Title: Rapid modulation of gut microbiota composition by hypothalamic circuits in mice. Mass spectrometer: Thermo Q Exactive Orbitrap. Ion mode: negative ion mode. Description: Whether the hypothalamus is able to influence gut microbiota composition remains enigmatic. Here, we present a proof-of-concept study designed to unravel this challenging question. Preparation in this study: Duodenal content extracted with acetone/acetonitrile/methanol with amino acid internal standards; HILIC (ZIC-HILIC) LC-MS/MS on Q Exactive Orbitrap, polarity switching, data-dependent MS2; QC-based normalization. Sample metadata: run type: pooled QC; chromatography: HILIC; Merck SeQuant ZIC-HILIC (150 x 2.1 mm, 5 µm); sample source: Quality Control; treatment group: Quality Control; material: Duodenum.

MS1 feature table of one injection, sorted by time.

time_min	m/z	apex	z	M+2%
7.60	165.0316	6.3e4	-	-
7.60	423.2750	5.5e4	-	-
7.60	157.8732	5.4e4	-	-
7.60	129.0319	5.0e4	-	-
7.60	90.9862	4.4e4	-	-
7.60	296.9814	4.2e4	-	-
7.60	115.0162	3.9e4	-	-
7.60	143.0725	3.2e4	-	-
7.65	595.2893	5.7e5	-	-
7.65	305.0126	4.0e5	-	-
7.65	318.9631	3.4e5	-	-
7.65	498.2889	3.0e5	-	-
7.65	130.9313	1.3e5	-	-
7.65	121.0308	9.7e4	-	-
7.65	138.8613	8.6e4	-	-
7.65	187.9426	7.0e4	-	-
7.65	126.0210	6.7e4	-	-
7.65	272.0258	6.5e4	-	-
7.65	723.4797	6.5e4	2	-
7.65	82.9466	6.0e4	-	-
7.65	88.0046	5.8e4	-	-
7.65	138.9719	5.7e4	-	-
7.65	194.1042	5.1e4	-	-
7.65	156.0677	4.4e4	-	-
7.71	660.3440	6.3e5	-	-
7.71	136.8644	4.7e5	-	-
7.71	281.0514	3.7e5	-	-
7.71	192.0346	2.6e5	-	-
7.71	303.2331	2.0e5	-	-
7.71	413.2772	1.7e5	-	-
7.71	139.0162	3.8e4	-	-
7.76	599.3203	7.0e5	-	-
7.76	68.9958	6.9e5	-	-
7.76	367.0522	5.3e5	-	-
7.76	87.0094	4.6e5	-	-
7.76	175.0864	2.9e5	-	-
7.76	239.0776	2.2e5	-	-
7.76	276.0361	2.2e5	-	-
7.76	182.9980	2.0e5	-	-
7.76	261.1276	1.8e5	-	-
